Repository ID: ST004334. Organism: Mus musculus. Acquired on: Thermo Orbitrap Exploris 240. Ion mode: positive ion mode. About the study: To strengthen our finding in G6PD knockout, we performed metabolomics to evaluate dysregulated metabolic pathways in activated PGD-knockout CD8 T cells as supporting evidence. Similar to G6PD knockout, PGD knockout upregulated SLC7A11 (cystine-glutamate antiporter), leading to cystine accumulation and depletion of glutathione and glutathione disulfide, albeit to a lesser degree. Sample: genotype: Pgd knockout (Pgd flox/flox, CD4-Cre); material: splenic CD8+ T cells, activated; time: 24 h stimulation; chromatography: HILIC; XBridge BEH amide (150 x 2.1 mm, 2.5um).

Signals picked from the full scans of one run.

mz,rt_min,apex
512.932,15.34,2.3e5
520.862,15.34,1.4e5
186.987,15.34,1.4e5
461.873,15.34,1.4e5
498.881,15.34,1.4e5
476.899,15.34,1.1e5
502.874,15.34,1.1e5
514.854,15.34,8.4e4
473.853,15.34,7.9e4
269.016,15.34,7.6e4
187.006,15.34,7.3e4
526.884,15.34,7.1e4
522.842,15.34,6.2e4
135.003,15.34,5.7e4
486.865,15.36,2.6e5
380.901,15.36,2.1e5
399.919,15.36,1.7e5
413.874,15.36,1.4e5
602.866,15.36,1.2e5
406.968,15.36,1.2e5
522.926,15.36,1.1e5
592.830,15.36,9.9e4
567.836,15.36,9.3e4
640.906,15.36,9.0e4
460.883,15.36,8.3e4
537.903,15.36,7.9e4
466.856,15.38,1.7e5
501.885,15.38,1.6e5
558.902,15.38,1.2e5
528.849,15.38,1.1e5
435.855,15.38,9.2e4
590.850,15.38,8.5e4
381.883,15.38,8.3e4
462.862,15.38,8.2e4
174.082,15.38,7.6e4
578.905,15.39,3.2e5
484.886,15.39,2.7e5
447.913,15.39,2.2e5
554.867,15.39,2.2e5
317.924,15.39,2.0e5
566.889,15.39,1.9e5
292.948,15.39,1.9e5
474.920,15.39,1.8e5
418.892,15.39,1.6e5
412.884,15.39,1.6e5
368.974,15.39,1.5e5
559.849,15.39,1.4e5
317.916,15.39,1.2e5
478.913,15.39,9.4e4
580.884,15.39,9.2e4
488.972,15.39,7.9e4
488.914,15.41,3.8e5
453.886,15.41,3.5e5
544.907,15.41,2.5e5
660.908,15.41,2.5e5
506.868,15.41,2.2e5
489.904,15.41,1.9e5
556.923,15.41,1.8e5
588.871,15.41,1.6e5
512.875,15.41,1.6e5
594.879,15.41,1.5e5
490.894,15.41,1.3e5
250.958,15.41,1.1e5
525.922,15.41,9.9e4
456.883,15.41,9.6e4
544.881,15.41,9.2e4
565.857,15.41,8.8e4
530.982,15.42,6.8e5
541.897,15.42,3.5e5
500.895,15.42,2.9e5
462.904,15.42,2.8e5
535.889,15.42,2.5e5
463.887,15.42,2.3e5
494.887,15.42,2.1e5
477.923,15.42,2.0e5
465.866,15.42,1.8e5
594.936,15.42,1.4e5
662.888,15.42,1.1e5
532.962,15.42,1.1e5
374.880,15.42,1.0e5
423.874,15.42,1.0e5
720.929,15.42,9.5e4
570.918,15.44,3.7e5
547.869,15.44,2.3e5
350.986,15.44,2.2e5
454.876,15.44,1.9e5
553.877,15.44,1.6e5
475.867,15.44,1.5e5
638.926,15.44,1.3e5
610.852,15.44,1.3e5
391.940,15.44,1.1e5
392.935,15.44,1.1e5
734.849,15.44,9.7e4
250.941,15.44,9.6e4
554.943,15.45,5.4e5
476.934,15.45,5.3e5
411.894,15.45,3.5e5
520.946,15.45,3.4e5
582.898,15.45,2.8e5
505.878,15.45,2.3e5
435.932,15.45,2.1e5
742.911,15.45,1.8e5
650.872,15.45,1.6e5
732.875,15.45,1.5e5
640.864,15.45,1.5e5
547.379,15.45,1.2e5
676.881,15.45,1.1e5
487.848,15.45,1.0e5
529.916,15.47,4.0e5
612.985,15.47,3.8e5
464.876,15.47,2.4e5
377.946,15.47,1.9e5
558.860,15.47,1.9e5
518.436,15.47,1.8e5
652.846,15.47,1.6e5
670.874,15.47,1.6e5
516.869,15.47,1.6e5
664.902,15.47,1.4e5
639.873,15.47,1.4e5
588.459,15.47,1.3e5
226.978,15.47,1.2e5
250.956,15.47,1.2e5
824.914,15.47,1.0e5
187.002,15.48,6.4e5
517.935,15.48,6.2e5
545.890,15.48,5.9e5
626.910,15.48,4.5e5
227.658,15.48,4.3e5
611.919,15.48,3.3e5
628.884,15.48,2.6e5
693.922,15.48,2.5e5
718.950,15.48,2.3e5
734.924,15.48,2.2e5
187.006,15.48,2.0e5
746.904,15.48,1.6e5
494.398,15.48,1.5e5
546.391,15.48,1.4e5
535.399,15.48,1.2e5
456.987,15.48,1.1e5
599.939,15.50,4.3e5
399.927,15.50,4.2e5
534.410,15.50,3.7e5
636.947,15.50,3.5e5
294.939,15.50,3.1e5
640.940,15.50,3.0e5
623.900,15.50,2.4e5
722.943,15.50,2.2e5
792.891,15.50,1.9e5
523.908,15.50,1.9e5
790.917,15.50,1.8e5
571.418,15.50,1.2e5
605.421,15.50,1.1e5
534.899,15.51,5.4e5
558.937,15.51,4.8e5
251.953,15.51,4.0e5
452.896,15.51,3.9e5
464.953,15.51,2.8e5
557.871,15.51,2.8e5
451.906,15.51,2.6e5
587.881,15.51,2.4e5
669.884,15.51,2.0e5
482.418,15.51,1.9e5
651.854,15.51,1.5e5
547.458,15.51,1.5e5
493.910,15.51,1.2e5
415.951,15.51,1.2e5
752.877,15.51,1.1e5
128.951,15.53,6.0e5
648.892,15.53,4.2e5
374.951,15.53,1.9e5
705.903,15.53,1.6e5
505.955,15.54,6.2e5
546.956,15.54,5.1e5
587.958,15.54,4.4e5
534.976,15.54,3.9e5
652.921,15.54,2.8e5
708.914,15.54,2.8e5
598.872,15.54,2.2e5
694.989,15.54,2.0e5
252.953,15.54,1.4e5
762.878,15.54,1.3e5
564.934,15.54,1.2e5
226.980,15.56,2.6e5
292.949,15.56,2.6e5
681.942,15.56,2.6e5
428.947,15.56,2.0e5
406.940,15.56,2.0e5
374.947,15.56,1.8e5
351.020,15.56,1.7e5
751.888,15.56,1.6e5
433.030,15.56,1.4e5
687.913,15.56,1.4e5
506.456,15.56,1.4e5
628.394,15.56,1.3e5
628.959,15.57,3.9e5
872.920,15.57,2.2e5
360.947,15.57,2.0e5
387.933,15.57,1.7e5
306.161,15.57,1.7e5
575.977,15.59,3.1e5
